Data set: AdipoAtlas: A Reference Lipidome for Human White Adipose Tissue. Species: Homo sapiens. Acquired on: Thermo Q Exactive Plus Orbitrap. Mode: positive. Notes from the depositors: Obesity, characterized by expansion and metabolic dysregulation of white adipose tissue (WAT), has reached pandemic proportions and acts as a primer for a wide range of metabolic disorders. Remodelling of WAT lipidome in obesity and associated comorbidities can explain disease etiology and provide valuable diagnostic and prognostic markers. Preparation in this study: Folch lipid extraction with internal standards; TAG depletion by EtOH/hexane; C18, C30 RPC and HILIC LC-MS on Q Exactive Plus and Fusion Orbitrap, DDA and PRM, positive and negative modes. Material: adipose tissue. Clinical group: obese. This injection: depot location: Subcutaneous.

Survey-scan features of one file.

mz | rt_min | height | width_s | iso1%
787.659 | 19.28 | 2.5e6 | 17 | 18
826.571 | 19.28 | 8.7e5 | 19 | -
214.084 | 19.29 | 1.6e6 | 7 | -
807.634 | 19.30 | 5.6e6 | 16 | -
102.092 | 19.30 | 3.9e6 | 27 | -
746.569 | 19.30 | 1.9e6 | 12 | 47
809.641 | 19.30 | 7.6e5 | 15 | -
361.273 | 19.30 | 7.6e5 | 11 | 27
662.571 | 19.30 | 7.2e5 | 12 | -
177.055 | 19.32 | 2.6e6 | 18 | -
118.065 | 19.33 | 2.0e6 | 7 | -
214.095 | 19.34 | 1.6e6 | 18 | -
618.545 | 19.36 | 3.1e6 | 10 | 45
808.638 | 19.36 | 2.6e6 | 16 | -
644.561 | 19.36 | 1.2e6 | 16 | -
879.588 | 19.36 | 1.2e6 | 22 | -
623.501 | 19.37 | 3.7e6 | 9 | -
184.073 | 19.37 | 1.5e6 | 4 | -
875.622 | 19.37 | 8.7e5 | 18 | 42
601.518 | 19.37 | 7.2e5 | 16 | 40
650.520 | 19.37 | 5.9e5 | 12 | -
624.504 | 19.40 | 1.7e6 | 10 | 21
649.516 | 19.40 | 1.4e6 | 10 | -
639.474 | 19.40 | 9.2e5 | 10 | -
645.564 | 19.40 | 5.9e5 | 17 | -
146.980 | 19.41 | 3.5e6 | 6 | -
214.084 | 19.43 | 1.7e6 | 11 | -
311.258 | 19.43 | 7.8e5 | 14 | -
573.485 | 19.47 | 1.6e6 | 8 | 35
568.530 | 19.47 | 7.4e5 | 11 | -
214.095 | 19.48 | 1.4e6 | 9 | -
628.551 | 19.53 | 7.9e5 | 9 | 63
651.532 | 19.53 | 7.4e5 | 12 | -
780.589 | 19.53 | 5.9e5 | 10 | 47
103.956 | 19.54 | 1.2e6 | 41 | -
596.561 | 19.54 | 5.4e5 | 7 | 42
118.065 | 19.55 | 2.2e6 | 11 | -
214.084 | 19.55 | 1.7e6 | 7 | -
711.514 | 19.57 | 5.3e5 | 13 | 51
660.504 | 19.58 | 9.1e5 | 16 | -
1238.049 | 19.60 | 1.2e6 | 12 | 89
667.606 | 19.60 | 8.3e5 | 14 | -
663.514 | 19.60 | 7.2e5 | 16 | -
612.528 | 19.60 | 6.8e5 | 4 | 41
640.588 | 19.60 | 2.5e6 | 16 | -
659.501 | 19.60 | 2.1e6 | 26 | -
634.488 | 19.60 | 2.0e6 | 19 | -
685.498 | 19.60 | 1.3e6 | 15 | -
1242.063 | 19.60 | 9.9e5 | 13 | -
936.704 | 19.60 | 8.5e5 | 8 | 49
1214.040 | 19.60 | 7.9e5 | 14 | -
337.273 | 19.60 | 7.9e5 | 13 | -
570.545 | 19.60 | 6.4e5 | 11 | -
645.545 | 19.60 | 5.3e5 | 5 | -
146.980 | 19.61 | 3.3e6 | 7 | -
667.526 | 19.61 | 2.4e6 | 14 | 49
669.612 | 19.61 | 1.8e6 | 13 | 45
825.683 | 19.61 | 5.3e5 | 15 | -
662.571 | 19.62 | 5.8e6 | 9 | 45
621.545 | 19.62 | 2.3e6 | 9 | 41
624.555 | 19.62 | 2.2e6 | 8 | 39
662.510 | 19.62 | 2.1e6 | 14 | -
588.547 | 19.62 | 1.2e6 | 11 | 27
831.694 | 19.62 | 7.2e5 | 13 | -
620.561 | 19.62 | 6.1e5 | 5 | -
141.000 | 19.63 | 4.8e6 | 3 | -
1212.033 | 19.63 | 2.0e6 | 12 | 84
986.720 | 19.63 | 1.6e6 | 9 | 80
1241.059 | 19.63 | 1.4e6 | 13 | -
1187.021 | 19.63 | 7.9e5 | 11 | -
1240.056 | 19.63 | 5.8e5 | 11 | -
594.545 | 19.64 | 1.7e6 | 10 | 36
633.485 | 19.65 | 4.4e6 | 18 | -
666.602 | 19.65 | 1.9e6 | 14 | -
341.305 | 19.65 | 8.2e5 | 9 | 20
686.501 | 19.65 | 5.7e5 | 15 | 37
569.514 | 19.66 | 9.6e5 | 10 | 45
1186.018 | 19.66 | 8.1e5 | 13 | -
102.092 | 19.70 | 2.7e6 | 2 | -
146.980 | 19.73 | 3.6e6 | 2 | -
118.065 | 19.73 | 2.0e6 | 39 | -
215.089 | 19.73 | 1.9e6 | 91 | -
214.084 | 19.76 | 1.8e6 | 14 | -
146.980 | 19.77 | 3.3e6 | 3 | -
177.055 | 19.77 | 2.7e6 | 32 | -
669.543 | 19.77 | 1.2e6 | 9 | 48
600.569 | 19.77 | 1.2e6 | 9 | 37
607.470 | 19.77 | 6.2e5 | 14 | 40
832.240 | 19.77 | 5.8e5 | 10 | 70
141.000 | 19.78 | 5.3e6 | 11 | -
214.095 | 19.78 | 1.7e6 | 36 | -
664.587 | 19.78 | 1.0e6 | 12 | 46
223.096 | 19.79 | 1.4e6 | 59 | -
160.023 | 19.79 | 8.5e5 | 90 | -
214.084 | 19.79 | 1.6e6 | 9 | -
103.956 | 19.83 | 1.3e6 | 17 | -
146.980 | 19.84 | 3.6e6 | 4 | -
773.652 | 19.85 | 4.8e6 | 18 | 48
795.634 | 19.85 | 1.0e6 | 18 | -
141.000 | 19.85 | 5.3e6 | 5 | -
620.597 | 19.88 | 6.3e5 | 10 | -
796.638 | 19.88 | 5.9e5 | 14 | -
102.092 | 19.90 | 3.5e6 | 25 | -
772.621 | 19.91 | 3.6e6 | 19 | 50
730.574 | 19.91 | 1.4e6 | 11 | 47
565.519 | 19.91 | 5.9e5 | 9 | 41
821.650 | 19.92 | 2.0e6 | 18 | 52
631.527 | 19.93 | 1.1e6 | 11 | -
684.569 | 19.94 | 1.4e6 | 10 | -
626.572 | 19.94 | 6.4e5 | 12 | 44
166.011 | 19.94 | 5.4e5 | 273 | -
146.980 | 19.95 | 3.6e6 | 4 | -
628.602 | 19.96 | 2.1e6 | 10 | 49
164.013 | 19.96 | 1.1e6 | 85 | -
605.511 | 19.96 | 1.0e6 | 12 | -
600.556 | 19.96 | 5.4e5 | 22 | 47
685.572 | 19.97 | 7.4e5 | 9 | -
141.000 | 19.99 | 5.2e6 | 12 | -
794.603 | 20.00 | 5.3e5 | 18 | -
125.986 | 20.02 | 1.1e6 | 122 | -
121.966 | 20.02 | 6.8e5 | 273 | -
214.094 | 20.03 | 1.2e6 | 18 | -
616.564 | 20.04 | 1.1e6 | 9 | 42
594.582 | 20.04 | 8.9e5 | 10 | -
746.606 | 20.04 | 6.9e5 | 21 | -
214.084 | 20.05 | 2.1e6 | 16 | -
103.956 | 20.05 | 1.2e6 | 8 | -
146.980 | 20.07 | 3.5e6 | 6 | -
114.092 | 20.08 | 1.6e6 | 76 | -
146.980 | 20.11 | 3.2e6 | 4 | -
214.085 | 20.12 | 1.6e6 | 6 | -
141.000 | 20.15 | 5.4e6 | 11 | -
159.030 | 20.16 | 1.1e6 | 13 | -
836.167 | 20.16 | 7.3e5 | 11 | 22
146.980 | 20.17 | 3.2e6 | 2 | -
620.597 | 20.17 | 2.9e6 | 10 | 45
774.636 | 20.17 | 1.5e6 | 18 | 53
970.725 | 20.17 | 1.5e6 | 9 | 72
748.621 | 20.17 | 9.8e5 | 20 | 58
602.587 | 20.17 | 9.1e5 | 10 | 55
920.710 | 20.17 | 7.2e5 | 8 | 59
586.519 | 20.17 | 5.7e5 | 11 | -
642.579 | 20.18 | 3.2e6 | 10 | 43
903.653 | 20.18 | 2.7e6 | 18 | 52
851.640 | 20.18 | 1.1e6 | 16 | 58
832.663 | 20.18 | 5.5e5 | 9 | 77
658.554 | 20.18 | 5.3e5 | 11 | 40
214.084 | 20.20 | 1.9e6 | 9 | -
146.980 | 20.21 | 3.7e6 | 4 | -
184.073 | 20.22 | 1.5e6 | 17 | 5
145.017 | 20.22 | 6.6e5 | 17 | -
766.655 | 20.22 | 5.3e5 | 12 | -
199.189 | 20.24 | 1.6e6 | 4 | -
214.095 | 20.25 | 1.5e6 | 13 | -
146.980 | 20.27 | 3.3e6 | 2 | -
214.085 | 20.29 | 1.7e6 | 7 | -
823.159 | 20.30 | 8.3e5 | 15 | -
177.055 | 20.31 | 2.7e6 | 10 | -
214.085 | 20.31 | 1.7e6 | 8 | -
118.065 | 20.35 | 1.7e6 | 3 | -
810.152 | 20.35 | 6.0e5 | 12 | 28
104.107 | 20.35 | 5.4e5 | 35 | -
789.675 | 20.36 | 5.4e6 | 15 | 20
159.030 | 20.36 | 1.2e6 | 11 | -
184.073 | 20.38 | 1.9e6 | 15 | -
125.986 | 20.39 | 1.1e6 | 11 | -
102.092 | 20.42 | 3.2e6 | 19 | -
877.637 | 20.42 | 2.4e6 | 16 | 49
825.624 | 20.42 | 9.2e5 | 15 | -
816.647 | 20.42 | 7.1e5 | 15 | 51
508.545 | 20.42 | 5.7e5 | 11 | 44
118.065 | 20.43 | 1.9e6 | 6 | -
827.699 | 20.43 | 1.6e6 | 17 | 52
114.092 | 20.43 | 1.6e6 | 4 | -
103.956 | 20.43 | 1.1e6 | 4 | -
806.647 | 20.43 | 8.7e5 | 11 | 50
214.084 | 20.43 | 1.8e6 | 15 | -
146.980 | 20.47 | 3.3e6 | 7 | -
339.289 | 20.53 | 8.7e5 | 12 | 26
146.980 | 20.54 | 3.3e6 | 3 | -
596.561 | 20.54 | 1.1e6 | 10 | 42
617.490 | 20.54 | 5.6e5 | 10 | -
651.532 | 20.54 | 5.6e5 | 9 | 43
164.013 | 20.56 | 1.1e6 | 30 | -
177.055 | 20.56 | 2.9e6 | 14 | -
601.516 | 20.57 | 2.0e6 | 9 | 45
118.065 | 20.57 | 1.9e6 | 6 | -
214.095 | 20.57 | 1.7e6 | 24 | 18
656.582 | 20.58 | 1.3e6 | 10 | 36
575.501 | 20.59 | 6.1e5 | 9 | -
146.980 | 20.60 | 3.3e6 | 3 | -
632.634 | 20.62 | 4.2e6 | 10 | 42
654.616 | 20.62 | 2.0e6 | 10 | 40
671.558 | 20.62 | 1.9e6 | 10 | 33
666.603 | 20.62 | 9.9e5 | 11 | 40
661.537 | 20.62 | 8.2e5 | 9 | -
630.579 | 20.62 | 5.2e5 | 9 | 39
141.000 | 20.67 | 5.3e6 | 2 | -
616.602 | 20.67 | 5.5e5 | 9 | -
103.956 | 20.68 | 1.1e6 | 9 | -
598.577 | 20.68 | 5.1e5 | 11 | -
214.095 | 20.68 | 1.7e6 | 7 | -
214.085 | 20.69 | 1.5e6 | 13 | -
146.980 | 20.70 | 3.6e6 | 12 | -
656.595 | 20.70 | 2.4e6 | 9 | 43
634.613 | 20.70 | 1.4e6 | 10 | 45
603.532 | 20.70 | 1.2e6 | 12 | 41
606.553 | 20.70 | 1.0e6 | 10 | -
214.084 | 20.71 | 1.8e6 | 18 | -
661.516 | 20.72 | 1.9e6 | 11 | 45
640.587 | 20.73 | 4.6e6 | 10 | 48
605.550 | 20.73 | 2.4e6 | 10 | -
579.535 | 20.73 | 1.3e6 | 9 | -
577.517 | 20.74 | 6.6e5 | 9 | 44
177.055 | 20.75 | 3.0e6 | 10 | -
118.065 | 20.75 | 2.0e6 | 10 | -
105.954 | 20.75 | 6.9e5 | 184 | -
141.000 | 20.76 | 5.6e6 | 7 | -
619.527 | 20.78 | 3.8e6 | 10 | 37
614.572 | 20.78 | 1.6e6 | 10 | 41
341.305 | 20.78 | 6.6e5 | 10 | -
580.538 | 20.78 | 5.9e5 | 10 | 17
608.625 | 20.78 | 5.6e5 | 9 | -
214.085 | 20.79 | 1.6e6 | 2 | -
606.618 | 20.80 | 5.4e6 | 11 | -
635.501 | 20.80 | 6.7e5 | 10 | 43
628.600 | 20.83 | 2.6e6 | 10 | 40
607.622 | 20.83 | 2.3e6 | 11 | -
118.065 | 20.85 | 1.9e6 | 6 | -
141.000 | 20.86 | 5.3e6 | 8 | -
146.980 | 20.86 | 3.3e6 | 4 | -
214.084 | 20.86 | 1.9e6 | 11 | -
789.684 | 20.90 | 7.0e5 | 12 | -
648.628 | 20.91 | 3.5e6 | 10 | 42
630.618 | 20.91 | 1.1e6 | 10 | 52
686.584 | 20.91 | 9.5e5 | 10 | 59
823.666 | 20.99 | 2.8e6 | 14 | 48
540.293 | 20.99 | 8.5e5 | 10 | 26
891.653 | 20.99 | 7.0e5 | 12 | 56
911.731 | 20.99 | 5.1e5 | 19 | 62
164.013 | 21.00 | 1.1e6 | 11 | -
217.089 | 21.01 | 1.4e6 | 367 | -
734.629 | 21.03 | 5.2e5 | 9 | 33
163.028 | 21.05 | 5.8e5 | 218 | -
177.055 | 21.06 | 3.2e6 | 19 | -
103.956 | 21.07 | 1.2e6 | 44 | -
644.595 | 21.09 | 3.6e6 | 11 | -
199.189 | 21.09 | 1.9e6 | 24 | -
186.044 | 21.09 | 1.2e6 | 211 | -
177.055 | 21.10 | 3.0e6 | 2 | -
164.013 | 21.10 | 1.1e6 | 8 | -
623.617 | 21.10 | 8.7e5 | 10 | -
214.084 | 21.12 | 1.7e6 | 12 | -
141.000 | 21.13 | 5.4e6 | 6 | -
215.089 | 21.13 | 1.8e6 | 89 | -
160.023 | 21.13 | 7.6e5 | 6 | 9
118.065 | 21.14 | 2.1e6 | 25 | -
622.613 | 21.15 | 2.0e6 | 11 | -
604.603 | 21.15 | 7.9e5 | 9 | 49
102.092 | 21.16 | 3.1e6 | 32 | -
645.598 | 21.16 | 1.5e6 | 11 | -
686.584 | 21.16 | 9.8e5 | 12 | 48
648.629 | 21.17 | 4.7e6 | 10 | 41
630.618 | 21.17 | 1.6e6 | 8 | 37
146.980 | 21.18 | 3.4e6 | 4 | -
220.934 | 21.20 | 7.6e5 | 183 | -
141.000 | 21.21 | 5.4e6 | 6 | -
214.085 | 21.21 | 1.9e6 | 10 | -
125.986 | 21.21 | 1.3e6 | 73 | -
223.096 | 21.22 | 1.6e6 | 93 | -
288.922 | 21.26 | 1.2e6 | 181 | -
214.085 | 21.28 | 1.7e6 | 6 | -
214.084 | 21.28 | 1.7e6 | 7 | -
114.092 | 21.29 | 1.8e6 | 63 | -
620.634 | 21.32 | 1.3e6 | 10 | 49
164.013 | 21.32 | 1.2e6 | 117 | -
642.616 | 21.32 | 8.7e5 | 9 | 41
841.715 | 21.32 | 5.2e5 | 17 | 58
145.017 | 21.35 | 8.7e5 | 73 | -
214.084 | 21.37 | 1.4e6 | 4 | -
834.679 | 21.39 | 8.0e5 | 10 | 53
214.085 | 21.42 | 1.7e6 | 5 | -
214.084 | 21.45 | 1.8e6 | 9 | -
141.000 | 21.46 | 5.4e6 | 4 | -
905.669 | 21.47 | 1.2e6 | 15 | 52
837.681 | 21.48 | 4.7e6 | 15 | 53
199.189 | 21.49 | 1.8e6 | 33 | -
870.723 | 21.49 | 7.4e5 | 17 | -
844.708 | 21.49 | 5.1e5 | 11 | 32
223.096 | 21.50 | 1.5e6 | 4 | -
103.956 | 21.51 | 1.1e6 | 6 | -
160.023 | 21.51 | 8.2e5 | 18 | -
141.000 | 21.51 | 5.6e6 | 5 | -
118.065 | 21.55 | 1.9e6 | 22 | -
869.720 | 21.55 | 1.1e6 | 18 | -
843.704 | 21.55 | 7.5e5 | 12 | -
690.572 | 21.56 | 6.4e5 | 11 | -
103.956 | 21.57 | 1.0e6 | 6 | -
146.980 | 21.58 | 3.3e6 | 6 | -
684.613 | 21.58 | 1.6e6 | 9 | 47
689.569 | 21.58 | 1.4e6 | 11 | -
715.584 | 21.58 | 9.4e5 | 12 | 46
705.542 | 21.58 | 5.9e5 | 10 | -
710.629 | 21.59 | 1.1e6 | 11 | 52
659.614 | 21.59 | 8.3e5 | 10 | 21
170.066 | 21.59 | 6.4e5 | 283 | -
141.000 | 21.60 | 5.5e6 | 2 | -
658.610 | 21.62 | 1.5e6 | 10 | -
214.085 | 21.63 | 2.1e6 | 16 | -
636.629 | 21.63 | 8.7e5 | 10 | -
896.739 | 21.66 | 7.1e5 | 34 | -
890.780 | 21.66 | 5.3e5 | 33 | 71
741.600 | 21.69 | 1.8e6 | 13 | -
895.736 | 21.69 | 1.3e6 | 32 | -
736.644 | 21.71 | 1.3e6 | 15 | 60
159.030 | 21.73 | 1.2e6 | 10 | -
214.084 | 21.74 | 1.8e6 | 9 | -
742.603 | 21.75 | 8.3e5 | 15 | 30
634.649 | 21.76 | 2.1e6 | 10 | 46
647.558 | 21.76 | 6.9e5 | 10 | -
757.574 | 21.76 | 6.4e5 | 15 | 50
656.631 | 21.77 | 1.2e6 | 10 | 52
214.095 | 21.80 | 2.0e6 | 3 | -
215.089 | 21.80 | 1.9e6 | 14 | -
141.000 | 21.81 | 5.6e6 | 13 | -
146.980 | 21.81 | 3.3e6 | 3 | -
145.017 | 21.81 | 9.3e5 | 133 | -
118.065 | 21.85 | 1.9e6 | 14 | -
114.092 | 21.86 | 1.8e6 | 11 | -
125.986 | 21.88 | 1.2e6 | 76 | -
214.084 | 21.89 | 1.9e6 | 6 | -
214.085 | 21.94 | 2.2e6 | 9 | -
762.660 | 21.95 | 8.7e5 | 13 | 45
793.631 | 21.95 | 6.3e5 | 12 | 52
199.189 | 21.96 | 1.8e6 | 41 | 8
767.615 | 21.97 | 1.0e6 | 12 | 56
146.980 | 21.98 | 3.1e6 | 17 | -
788.675 | 21.98 | 6.3e5 | 12 | 58
829.714 | 21.98 | 6.1e5 | 23 | 45
215.089 | 22.00 | 1.8e6 | 58 | -
805.706 | 22.02 | 3.8e6 | 8 | 61
403.357 | 22.02 | 9.9e5 | 9 | -
827.688 | 22.02 | 6.5e5 | 8 | 53
672.626 | 22.03 | 3.6e6 | 9 | -
650.644 | 22.03 | 1.8e6 | 9 | 41
118.065 | 22.03 | 1.8e6 | 4 | -
214.095 | 22.03 | 1.5e6 | 6 | -
632.634 | 22.05 | 7.3e5 | 7 | -
962.762 | 22.05 | 5.3e5 | 9 | -
102.092 | 22.06 | 2.6e6 | 4 | -
673.629 | 22.06 | 1.6e6 | 9 | -
699.595 | 22.06 | 1.4e6 | 9 | 43
721.577 | 22.06 | 1.2e6 | 10 | 53
819.647 | 22.06 | 7.6e5 | 10 | 56
814.691 | 22.06 | 6.0e5 | 11 | -
214.085 | 22.09 | 2.3e6 | 11 | -
102.092 | 22.11 | 4.1e6 | 5 | -
158.154 | 22.12 | 1.0e6 | 285 | -
164.921 | 22.12 | 5.2e5 | 148 | -
212.074 | 22.14 | 2.5e6 | 173 | -
101.079 | 22.15 | 7.9e5 | 171 | -
146.980 | 22.15 | 2.9e6 | 4 | -
149.023 | 22.16 | 3.3e6 | 194 | -
118.065 | 22.16 | 2.0e6 | 7 | -
114.092 | 22.16 | 1.8e6 | 24 | -
214.084 | 22.19 | 1.9e6 | 21 | -
158.964 | 22.20 | 1.1e6 | 98 | -
146.980 | 22.21 | 2.7e6 | 4 | -
103.956 | 22.22 | 1.0e6 | 32 | -
217.089 | 22.22 | 1.5e6 | 75 | -
236.071 | 22.25 | 2.4e6 | 73 | -
214.085 | 22.25 | 2.3e6 | 13 | -
118.065 | 22.25 | 1.8e6 | 4 | -
252.045 | 22.25 | 5.8e5 | 49 | -
214.096 | 22.26 | 1.7e6 | 3 | -
897.751 | 22.27 | 2.7e6 | 10 | 62
871.735 | 22.27 | 1.4e6 | 9 | 60
892.796 | 22.27 | 9.6e5 | 10 | 59
923.767 | 22.27 | 9.2e5 | 12 | 60
577.480 | 22.27 | 5.3e5 | 43 | -
866.780 | 22.27 | 5.2e5 | 9 | 51
913.725 | 22.27 | 5.2e5 | 11 | 67
118.065 | 22.29 | 1.7e6 | 5 | -
158.964 | 22.29 | 9.4e5 | 9 | -
171.149 | 22.30 | 8.0e5 | 498 | -
144.982 | 22.32 | 5.6e6 | 79 | -
976.778 | 22.35 | 5.5e5 | 11 | 53
118.065 | 22.37 | 1.9e6 | 5 | -
733.574 | 22.39 | 5.9e5 | 10 | -
740.665 | 22.39 | 5.8e5 | 10 | -
666.666 | 22.39 | 5.5e5 | 8 | 20
686.642 | 22.41 | 5.6e6 | 10 | 46
738.660 | 22.41 | 4.9e6 | 10 | 46
664.660 | 22.41 | 4.6e6 | 9 | 46
743.615 | 22.41 | 3.2e6 | 12 | 54
712.644 | 22.41 | 2.8e6 | 9 | 51
646.649 | 22.41 | 1.5e6 | 9 | 49
759.589 | 22.41 | 1.0e6 | 13 | 49
718.603 | 22.41 | 8.6e5 | 10 | 31
702.616 | 22.41 | 7.0e5 | 10 | 42
